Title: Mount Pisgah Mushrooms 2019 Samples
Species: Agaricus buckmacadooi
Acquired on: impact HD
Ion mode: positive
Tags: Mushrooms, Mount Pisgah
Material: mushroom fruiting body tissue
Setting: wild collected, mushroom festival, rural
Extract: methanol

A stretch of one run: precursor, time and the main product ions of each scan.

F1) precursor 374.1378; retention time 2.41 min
top [over 50%]: 242.0878 / 256.0788. high [20 to 50%]: 110.0431 / 129.0770 / 196.0532 / 210.0690 / 312.1055 / 374.1388. mid [5 to 20%]: 70.0314 / 84.0499 / 86.0654 / 116.0438 / 120.0546 / 121.0124 / 136.0494 / 146.0353 / 156.0559 / 159.0634 / 164.0602 / 209.0623 / 211.0733 / 212.0746 / 223.0806 / 243.0910 / 255.0691 / 257.0837 / 311.1034 / 328.1211.

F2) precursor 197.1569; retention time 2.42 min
top [over 50%]: 70.0319. high [20 to 50%]: 135.0295. mid [5 to 20%]: 84.0494 / 95.0310 / 112.0592 / 120.0554 / 121.0029 / 141.0473 / 152.0390 / 153.0459 / 154.1349. low [up to 5%]: 71.0337 / 84.9973 / 91.0242 / 94.0006 / 108.0157 / 131.0234 / 137.0469 / 138.1034 / 146.0358 / 163.1001 / 165.0469 / 166.1092 / 168.0597 / 171.0675 / 181.0473 / 183.0442 / 197.1545.

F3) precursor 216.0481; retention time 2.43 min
top [over 50%]: 216.0482. high [20 to 50%]: 170.0387 / 188.0513. mid [5 to 20%]: 119.0225 / 143.0489 / 144.0568 / 172.0545. low [up to 5%]: 78.0018 / 91.0250 / 115.0269 / 117.0298 / 121.9971 / 127.0301 / 130.0397 / 140.0111 / 142.0409 / 145.0568 / 154.0423 / 155.0386 / 160.0538 / 171.0431 / 173.0572 / 174.0440 / 187.0677 / 189.0539 / 198.0360.

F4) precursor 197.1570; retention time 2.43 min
top [over 50%]: 70.0317. mid [5 to 20%]: 71.0352 / 95.0305 / 112.0598 / 121.0029 / 135.0302. low [up to 5%]: 152.0368 / 153.0456 / 154.1348.

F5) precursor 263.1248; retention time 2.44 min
top [over 50%]: 120.0542. high [20 to 50%]: 116.0436. mid [5 to 20%]: 70.0317 / 103.0258 / 121.0577. low [up to 5%]: 202.0793.

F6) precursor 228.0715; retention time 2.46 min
top [over 50%]: 228.0717. high [20 to 50%]: 94.0102 / 108.0164. mid [5 to 20%]: 86.0295 / 107.0219 / 109.0227 / 121.0222 / 135.0307 / 146.0369 / 173.0505. low [up to 5%]: 70.0321 / 81.0014 / 91.0249 / 98.0311 / 118.0379 / 119.0236 / 120.0189 / 128.0231 / 145.0528 / 147.0343 / 155.0378 / 156.0231 / 156.0468 / 160.0285 / 174.0462 / 183.0638 / 199.0606 / 201.0574.

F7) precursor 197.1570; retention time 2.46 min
top [over 50%]: 70.0322. high [20 to 50%]: 135.0306 / 154.0031 / 155.0099. mid [5 to 20%]: 71.0359 / 84.0490 / 95.0303 / 108.9999 / 111.0182 / 112.0582 / 115.0273 / 121.0035 / 140.9954 / 152.0386 / 153.0445 / 154.1366 / 183.0489 / 197.1546. low [up to 5%]: 79.0228 / 107.0335 / 108.0164 / 109.0726 / 136.0370 / 140.1169 / 153.1100 / 154.0540 / 155.0385 / 181.0398.

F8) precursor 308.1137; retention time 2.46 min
top [over 50%]: 205.0425 / 222.0857 / 249.0720. high [20 to 50%]: 161.0490 / 291.0852. mid [5 to 20%]: 84.0494 / 107.0208 / 110.0435 / 120.0543 / 129.0773 / 134.0354 / 146.0368 / 147.0325 / 159.0340 / 160.0415 / 175.0652 / 202.0801 / 206.0449 / 219.0598 / 223.0898 / 242.0782 / 247.0565 / 247.0926 / 250.0759 / 270.0730 / 288.0848 / 292.0883 / 306.1595.

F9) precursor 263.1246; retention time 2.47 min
top [over 50%]: 120.0543. high [20 to 50%]: 116.0440. mid [5 to 20%]: 70.0321 / 103.0257 / 121.0569. low [up to 5%]: 84.9974 / 86.0658 / 93.0398 / 185.0525 / 202.0811 / 217.0427.

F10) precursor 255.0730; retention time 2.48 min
top [over 50%]: 255.0731. high [20 to 50%]: 121.0133. mid [5 to 20%]: 93.0038 / 111.0169 / 120.0183 / 172.0548 / 182.0401 / 183.0475 / 199.0462 / 200.0513. low [up to 5%]: 65.0051 / 84.9974 / 108.0165 / 120.0545 / 122.0165 / 144.0568 / 145.0406 / 153.0468 / 154.0424 / 155.0389 / 167.0646 / 171.0576 / 173.0573 / 177.0497 / 184.0517 / 195.0610 / 212.0892 / 213.0843.

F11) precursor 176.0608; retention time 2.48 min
top [over 50%]: 176.0613. high [20 to 50%]: 135.0305. mid [5 to 20%]: 80.0176 / 107.0316 / 108.0163 / 117.0183 / 120.0181 / 121.0130 / 132.0557 / 133.0638 / 145.0280 / 149.0479. low [up to 5%]: 65.0047 / 81.0025 / 90.0028 / 91.0239 / 109.0190 / 111.0170 / 121.0471 / 122.0339 / 130.0399 / 131.0372 / 133.0285 / 134.0280 / 134.0688 / 136.0348 / 148.0619 / 159.0340.

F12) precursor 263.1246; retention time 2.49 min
top [over 50%]: 120.0546. high [20 to 50%]: 116.0439. mid [5 to 20%]: 70.0320 / 103.0259 / 121.0576 / 217.0445. low [up to 5%]: 84.0496 / 84.9976 / 86.0654 / 129.0769 / 159.0690 / 161.0487 / 185.0517 / 217.0910.

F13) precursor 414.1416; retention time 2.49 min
top [over 50%]: 311.0738. high [20 to 50%]: 370.1499. mid [5 to 20%]: 114.0755 / 124.9909 / 125.9982 / 186.0478 / 229.0151 / 268.0301 / 278.0925 / 312.0771 / 371.1528. low [up to 5%]: 184.0534 / 201.0838 / 244.0284 / 270.0442 / 284.0606 / 313.0736 / 327.0694.

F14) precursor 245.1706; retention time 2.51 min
top [over 50%]: 86.0657. high [20 to 50%]: 84.0135. mid [5 to 20%]: 87.0689 / 132.0553 / 132.0767 / 146.0368 / 175.0650 / 188.0578 / 201.0845 / 228.0978 / 229.1049. low [up to 5%]: 84.0489 / 120.0183 / 120.0542 / 147.0327 / 147.0810 / 159.0690 / 174.0696 / 202.0803 / 226.0726 / 243.0630 / 243.0943.

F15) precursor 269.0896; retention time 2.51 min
top [over 50%]: 269.0896. high [20 to 50%]: 121.0133. mid [5 to 20%]: 108.0164 / 172.0545 / 182.0400 / 183.0476 / 199.0445 / 200.0520. low [up to 5%]: 65.0045 / 85.0447 / 93.0036 / 107.0089 / 111.0166 / 120.0176 / 122.0167 / 134.0353 / 136.0373 / 144.0569 / 145.0415 / 146.0377 / 154.0430 / 155.0392 / 173.0570 / 179.0655 / 184.0530 / 185.0882 / 225.1432 / 267.1013.

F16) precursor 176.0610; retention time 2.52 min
top [over 50%]: 176.0613. high [20 to 50%]: 135.0308. mid [5 to 20%]: 80.0178 / 81.0023 / 90.0035 / 107.0301 / 108.0169 / 117.0179 / 120.0177 / 121.0131 / 149.0476. low [up to 5%]: 65.0044 / 77.0060 / 91.0232 / 93.0044 / 111.0173 / 122.0336 / 132.0555 / 133.0279 / 133.0638 / 134.0305 / 136.0335 / 145.0269 / 148.0631 / 159.0327.

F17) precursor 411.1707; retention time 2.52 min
top [over 50%]: 311.0742. high [20 to 50%]: 124.9911 / 169.1120 / 184.0534 / 197.1106 / 370.1500. mid [5 to 20%]: 70.0318 / 86.0658 / 95.0306 / 104.0780 / 110.0432 / 114.0754 / 116.0443 / 120.0541 / 121.0131 / 125.9991 / 129.0763 / 136.0509 / 185.0427 / 185.0737 / 186.0478 / 201.0833 / 229.0175 / 268.0306 / 278.0902 / 307.1923 / 312.0773 / 352.1212.

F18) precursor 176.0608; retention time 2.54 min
top [over 50%]: 176.0612. high [20 to 50%]: 108.0168 / 135.0308. mid [5 to 20%]: 80.0175 / 107.0307 / 117.0183 / 120.0181 / 121.0130 / 122.0334 / 145.0273 / 149.0482. low [up to 5%]: 65.0043 / 81.0021 / 90.0038 / 93.0042 / 105.0170 / 109.0218 / 111.0159 / 130.0398 / 132.0186 / 132.0556 / 133.0275 / 133.0636 / 134.0300 / 136.0342 / 148.0635 / 159.0347.

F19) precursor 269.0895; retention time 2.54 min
top [over 50%]: 269.0896. high [20 to 50%]: 121.0132. mid [5 to 20%]: 108.0164 / 111.0169 / 172.0546 / 182.0398 / 183.0476 / 199.0445 / 200.0519. low [up to 5%]: 65.0049 / 93.0034 / 107.0089 / 110.0433 / 120.0174 / 120.0533 / 122.0164 / 134.0355 / 136.0371 / 144.0569 / 145.0412 / 146.0380 / 154.0424 / 155.0383 / 157.0535 / 171.0466 / 173.0572 / 179.0644 / 267.1002.

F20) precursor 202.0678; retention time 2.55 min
top [over 50%]: 109.0243 / 160.0538. high [20 to 50%]: 108.0169 / 115.0268 / 142.0414 / 143.0493 / 144.0207 / 145.0288 / 202.0676. mid [5 to 20%]: 80.0189 / 86.0675 / 91.0240 / 117.0313 / 118.0373 / 129.0425 / 130.0394 / 132.0544 / 144.0543 / 146.0363 / 155.0361 / 156.0593 / 157.0466 / 161.0544 / 170.0391 / 174.0630 / 200.0514. low [up to 5%]: 110.0287 / 159.0340.

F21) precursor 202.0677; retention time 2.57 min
top [over 50%]: 109.0245 / 160.0535. high [20 to 50%]: 108.0168 / 143.0493 / 144.0211 / 145.0284 / 202.0686. mid [5 to 20%]: 91.0252 / 110.0284 / 115.0278 / 117.0305 / 118.0388 / 130.0401 / 142.0413 / 144.0544 / 146.0337 / 156.0574 / 157.0434 / 159.0330 / 161.0547 / 170.0384 / 174.0699. low [up to 5%]: 80.0177 / 81.0031 / 84.0503 / 129.0441 / 132.0555 / 155.0388.

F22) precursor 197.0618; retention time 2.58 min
top [over 50%]: 154.0035 / 197.0619. high [20 to 50%]: 109.0008 / 155.0110. mid [5 to 20%]: 68.9640 / 110.0083 / 111.0167 / 140.9941 / 153.0682. low [up to 5%]: 96.9994 / 156.0146 / 167.0127.

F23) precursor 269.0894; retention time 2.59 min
top [over 50%]: 269.0898. high [20 to 50%]: 121.0134. mid [5 to 20%]: 111.0167 / 172.0547 / 182.0400 / 183.0475 / 199.0442 / 200.0518. low [up to 5%]: 65.0047 / 93.0037 / 107.0086 / 108.0164 / 117.0431 / 120.0182 / 122.0166 / 124.9893 / 134.0353 / 144.0569 / 145.0413 / 154.0425 / 155.0383 / 171.0470 / 173.0579 / 184.0517 / 201.0549.

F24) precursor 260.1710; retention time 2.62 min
top [over 50%]: 84.9975. high [20 to 50%]: 258.1458. mid [5 to 20%]: 144.0783 / 167.0641 / 177.0495 / 195.0617 / 201.0932 / 212.0892 / 213.0882 / 214.0806 / 243.0979 / 260.1714. low [up to 5%]: 86.0010 / 153.0466 / 171.0593 / 178.0529 / 187.0311 / 215.0878 / 258.1101.

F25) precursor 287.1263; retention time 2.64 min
top [over 50%]: 287.1267. mid [5 to 20%]: 186.0591 / 187.0661 / 209.1106. low [up to 5%]: 95.0558 / 108.0164 / 120.0177 / 123.0543 / 140.0826 / 146.0367 / 147.0427 / 149.0730 / 158.0380 / 158.0955 / 160.0534 / 162.0332 / 166.1013 / 173.0503 / 174.0674 / 176.0610 / 184.1131 / 185.0512 / 199.0679 / 200.0755 / 201.0827 / 227.1026 / 229.0807 / 271.0946.

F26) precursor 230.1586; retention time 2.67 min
top [over 50%]: 98.0310. high [20 to 50%]: 70.0320 / 87.0134 / 116.0439 / 200.0523. low [up to 5%]: 69.0003 / 86.0291 / 99.0344 / 154.0430 / 156.0586 / 212.0530.

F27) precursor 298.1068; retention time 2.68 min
top [over 50%]: 108.0166 / 210.0734 / 227.0655 / 236.0906 / 238.0708 / 254.0782. high [20 to 50%]: 224.0903 / 234.0748 / 235.0823 / 280.0840 / 296.1012 / 296.1301 / 298.1064. mid [5 to 20%]: 110.0430 / 120.0190 / 120.0546 / 121.0131 / 199.0670 / 200.0748 / 211.0770 / 211.1266 / 221.0658 / 222.0739 / 228.0703 / 239.0736 / 255.0778 / 262.0726 / 281.0863.

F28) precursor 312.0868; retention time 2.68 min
top [over 50%]: 108.0167 / 110.0437 / 120.0184 / 128.0448 / 195.0943 / 239.0652. high [20 to 50%]: 84.0493 / 86.0657 / 120.0544 / 121.0132 / 123.0652 / 129.0760 / 146.0361 / 193.0672 / 199.0674 / 203.0994 / 206.0445 / 212.0531 / 222.0618 / 222.0856 / 227.0655 / 250.0753 / 265.1642 / 266.1722 / 268.0940 / 294.1120 / 310.1087 / 312.0888.

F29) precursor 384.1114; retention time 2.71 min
top [over 50%]: 254.0776. high [20 to 50%]: 227.0649. mid [5 to 20%]: 84.9974 / 108.0164 / 130.0251 / 253.0708 / 255.0804 / 384.1129. low [up to 5%]: 86.0659 / 120.0178 / 121.0133 / 239.0657 / 292.0962.

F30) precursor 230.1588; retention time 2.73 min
top [over 50%]: 98.0310 / 228.0714. high [20 to 50%]: 87.0133 / 94.0101 / 108.0170 / 109.0248 / 116.0435 / 146.0372 / 171.0342 / 200.0524. mid [5 to 20%]: 70.0320 / 81.0027 / 95.0572 / 121.0045 / 130.0403 / 133.0146 / 135.0307 / 147.0350 / 173.0495 / 174.0460 / 184.0551 / 185.0514 / 186.0494 / 187.0655 / 201.0569 / 212.0610 / 213.0548 / 220.0537.

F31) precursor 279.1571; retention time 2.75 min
top [over 50%]: 120.0543. high [20 to 50%]: 220.0587. mid [5 to 20%]: 86.0657 / 103.0259 / 121.0575 / 162.0442 / 163.0474 / 221.0630 / 234.0756. low [up to 5%]: 108.0169 / 148.0395 / 161.0485 / 166.0649 / 206.0785 / 210.0744 / 235.0801 / 262.0726 / 277.1210.

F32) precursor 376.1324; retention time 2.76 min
top [over 50%]: 95.0308. high [20 to 50%]: 198.0727 / 225.0964 / 242.0882. mid [5 to 20%]: 86.0656 / 96.0338 / 108.0163 / 145.0524 / 157.0533 / 167.0522 / 183.0483 / 210.0736 / 211.0806 / 227.1014 / 243.0906. low [up to 5%]: 111.0279 / 120.0541 / 199.0755 / 215.1213 / 224.0893 / 226.0999 / 238.0824.

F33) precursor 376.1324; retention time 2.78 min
top [over 50%]: 198.0726 / 242.0883. high [20 to 50%]: 95.0307 / 167.0519 / 183.0478 / 210.0739 / 211.0806 / 227.1013. mid [5 to 20%]: 86.0661 / 120.0546 / 168.0573 / 184.0524 / 195.0490 / 199.0751 / 212.0881 / 225.0962 / 227.0648 / 228.0733 / 228.1034 / 229.0932 / 243.0911 / 331.2035 / 356.1518. low [up to 5%]: 166.0432 / 196.0560 / 197.1103 / 215.1220 / 376.1318.

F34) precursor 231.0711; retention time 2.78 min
top [over 50%]: 109.0243 / 220.0548. high [20 to 50%]: 108.0165 / 133.0149 / 155.0474 / 173.0592 / 202.0434. mid [5 to 20%]: 70.0320 / 81.0019 / 96.0260 / 111.0167 / 121.0133 / 124.0245 / 130.0401 / 144.0562 / 184.1501 / 187.0677 / 206.0792 / 213.0583 / 216.0631 / 217.0857 / 229.1173. low [up to 5%]: 83.0185 / 98.0301 / 101.0312 / 110.0290 / 186.0486 / 201.0492.

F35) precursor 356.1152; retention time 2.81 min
top [over 50%]: 108.0166 / 161.0490 / 254.0779. high [20 to 50%]: 227.0650 / 239.0667 / 356.1151. mid [5 to 20%]: 109.0214 / 120.0183 / 121.0134 / 134.0353 / 162.0526 / 199.0678 / 205.0431 / 228.0681 / 241.0812 / 253.0700 / 255.0779 / 266.0793 / 267.0952 / 268.0945. low [up to 5%]: 200.0543 / 212.0533 / 222.0614 / 240.0705 / 294.0744 / 294.1124.

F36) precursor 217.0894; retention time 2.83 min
top [over 50%]: 173.0507. high [20 to 50%]: 111.0164 / 155.0471. mid [5 to 20%]: 83.0177 / 101.0305 / 113.0322 / 118.0387 / 127.0493 / 133.0281 / 145.0515 / 146.0367 / 156.0483 / 174.0541. low [up to 5%]: 99.0143 / 120.0182 / 134.0353 / 171.0330 / 172.0424.

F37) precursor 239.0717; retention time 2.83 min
top [over 50%]: 130.0403 / 156.0590 / 165.0488. high [20 to 50%]: 129.0439 / 152.0388 / 166.0509 / 177.0496 / 181.0464 / 184.0562 / 211.0690 / 237.1448. mid [5 to 20%]: 108.0162 / 109.0237 / 128.0392 / 153.0472 / 153.1167 / 167.0574 / 168.0369 / 176.0421 / 182.0518 / 183.0607 / 194.0526 / 195.0614 / 210.0501 / 213.0844 / 221.1135 / 221.1474 / 223.0922.

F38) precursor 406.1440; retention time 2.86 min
top [over 50%]: 95.0308. high [20 to 50%]: 146.0368 / 175.0661 / 188.0511 / 255.1088. mid [5 to 20%]: 86.0658 / 96.0338 / 108.0164 / 120.0538 / 144.0574 / 148.0517 / 166.0646 / 170.0390 / 187.0673 / 239.0772 / 240.0825 / 253.0912 / 254.1011 / 256.1132 / 268.0937 / 275.0903 / 362.1496 / 404.2101. low [up to 5%]: 110.0435 / 111.0272 / 201.0812 / 258.1080 / 404.1762.

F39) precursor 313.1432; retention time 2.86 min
top [over 50%]: 120.0544. mid [5 to 20%]: 103.0255 / 121.0572 / 194.0775 / 220.0946 / 252.0879 / 294.1000. low [up to 5%]: 146.0367 / 166.0651 / 206.0783 / 222.0750 / 224.0903 / 250.1073 / 251.0857 / 253.0900 / 276.0896.

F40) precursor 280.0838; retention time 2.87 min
top [over 50%]: 210.0737 / 251.1607. high [20 to 50%]: 121.0128 / 156.0446 / 234.0750 / 235.0807 / 236.0897 / 238.0712 / 261.0526 / 262.0711 / 278.0804. mid [5 to 20%]: 108.0176 / 110.0431 / 117.0314 / 120.0544 / 123.0290 / 143.0490 / 165.0492 / 168.0551 / 192.0603 / 207.0630 / 211.0759 / 220.0590 / 221.0663 / 225.1429 / 233.0585 / 246.0445 / 264.0547.

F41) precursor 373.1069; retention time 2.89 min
top [over 50%]: 137.0215. high [20 to 50%]: 209.0657 / 210.0723 / 225.0859 / 270.0744 / 271.0767. mid [5 to 20%]: 86.0659 / 95.0310 / 105.0051 / 108.0177 / 116.0430 / 120.0544 / 121.0117 / 143.0939 / 184.0538 / 185.0397 / 226.0714 / 227.0750 / 228.0726 / 243.0642 / 244.0638 / 244.1392 / 269.1725 / 309.1149 / 312.1223 / 331.1098 / 354.1367 / 371.1409.

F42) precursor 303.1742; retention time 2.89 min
top [over 50%]: 301.1434. mid [5 to 20%]: 110.0435 / 146.0370 / 154.1007 / 216.0951 / 223.1269 / 248.1613 / 255.1072 / 256.0939 / 257.0776 / 257.1653 / 287.1362. low [up to 5%]: 120.0538 / 129.0771 / 130.0401 / 144.0565 / 158.0379 / 172.1109 / 184.0526 / 187.0658 / 188.0533 / 198.1299 / 239.1538 / 257.1222 / 271.1009 / 273.1093 / 284.1323 / 285.1576.

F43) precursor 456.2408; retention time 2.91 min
top [over 50%]: 86.0657 / 132.0771 / 156.0543 / 174.0453 / 183.0930 / 189.1039 / 200.0635 / 211.0905 / 284.1264. high [20 to 50%]: 110.0439 / 116.0433 / 143.0942 / 201.1049 / 228.1176 / 256.1309 / 266.1151 / 268.1153. mid [5 to 20%]: 184.0954 / 200.1207 / 229.1040 / 240.1180 / 246.1292 / 285.1305 / 297.1454 / 302.1398 / 321.0590 / 325.1386 / 353.0878.

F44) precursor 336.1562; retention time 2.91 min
top [over 50%]: 136.0372 / 204.1062. high [20 to 50%]: 120.0545 / 148.0386. mid [5 to 20%]: 108.0160 / 135.0071 / 137.0394 / 160.0540 / 177.0821 / 187.0674 / 205.1095 / 219.0968 / 279.1009 / 292.0853 / 320.0828 / 334.1198 / 336.1600. low [up to 5%]: 86.0656 / 121.0125 / 121.0569 / 149.0413 / 150.0319 / 173.0489 / 184.0545 / 202.0686 / 254.0787 / 321.0927 / 334.1880.

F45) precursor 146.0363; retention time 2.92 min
top [over 50%]: 91.0241 / 117.0303 / 118.0381. mid [5 to 20%]: 90.0161 / 92.0277 / 119.0417.

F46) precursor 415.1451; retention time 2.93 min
top [over 50%]: 95.0309. high [20 to 50%]: 184.0659 / 263.1028 / 264.1093 / 277.0950. mid [5 to 20%]: 86.0656 / 96.0338 / 108.0166 / 121.0133 / 130.0392 / 156.0458 / 157.0520 / 169.0542 / 196.0672 / 250.1061 / 251.1136 / 262.0951 / 278.0984 / 287.1635 / 289.0958 / 371.1525 / 413.1180. low [up to 5%]: 111.0274 / 116.0438 / 265.1110 / 284.1514 / 290.1027 / 413.2362.

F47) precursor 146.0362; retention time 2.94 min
top [over 50%]: 91.0241 / 117.0307 / 118.0383. mid [5 to 20%]: 90.0162 / 92.0274 / 119.0413. low [up to 5%]: 84.0133 / 146.0357.

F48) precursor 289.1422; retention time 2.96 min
top [over 50%]: 158.0379. high [20 to 50%]: 130.0397 / 243.1338. mid [5 to 20%]: 132.0191 / 132.0558 / 144.0777 / 146.0367 / 156.0789 / 159.0413 / 160.0535 / 175.0654 / 187.0667 / 204.0481 / 244.1349 / 245.0773 / 289.1418. low [up to 5%]: 96.0511 / 131.0426 / 157.0536 / 176.0501 / 186.0351 / 200.0775 / 214.0797 / 242.0773 / 275.0890 / 287.1259.

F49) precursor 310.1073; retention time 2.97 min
top [over 50%]: 295.1073. high [20 to 50%]: 103.0259 / 134.0356 / 162.0441 / 227.0651 / 252.0624 / 267.1097 / 308.0981. mid [5 to 20%]: 107.0209 / 108.0172 / 110.0433 / 121.0059 / 122.0342 / 130.0406 / 131.0245 / 139.0992 / 149.0469 / 153.1169 / 186.0463 / 199.0682 / 220.0580 / 225.1429 / 226.0823 / 236.0517 / 262.0894 / 269.0887 / 283.1058 / 310.1107.

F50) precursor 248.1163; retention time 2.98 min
top [over 50%]: 159.0616. mid [5 to 20%]: 70.0320 / 88.9751 / 97.0711 / 109.0733 / 127.0864 / 130.0396 / 146.0371 / 160.0647 / 188.0620 / 214.1165 / 246.1451. low [up to 5%]: 67.0207 / 75.9895 / 91.0242 / 99.0516 / 103.0248 / 104.9726 / 120.0188 / 122.0007 / 122.0342 / 123.0377 / 147.0346 / 161.0577 / 174.0465 / 216.0593 / 232.0838 / 232.1533.

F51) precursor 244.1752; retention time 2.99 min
top [over 50%]: 70.0321 / 84.0496 / 102.0629 / 122.0336 / 123.0410 / 200.0755 / 214.1156. high [20 to 50%]: 94.0351 / 106.0372 / 130.0615 / 199.0681 / 201.0831. mid [5 to 20%]: 85.0529 / 86.0656 / 103.0263 / 130.0411 / 134.0346 / 145.0524 / 146.0376 / 155.0635 / 158.0382 / 159.0604 / 172.0910 / 186.0348 / 198.1062 / 198.1674 / 227.0748 / 242.1383.
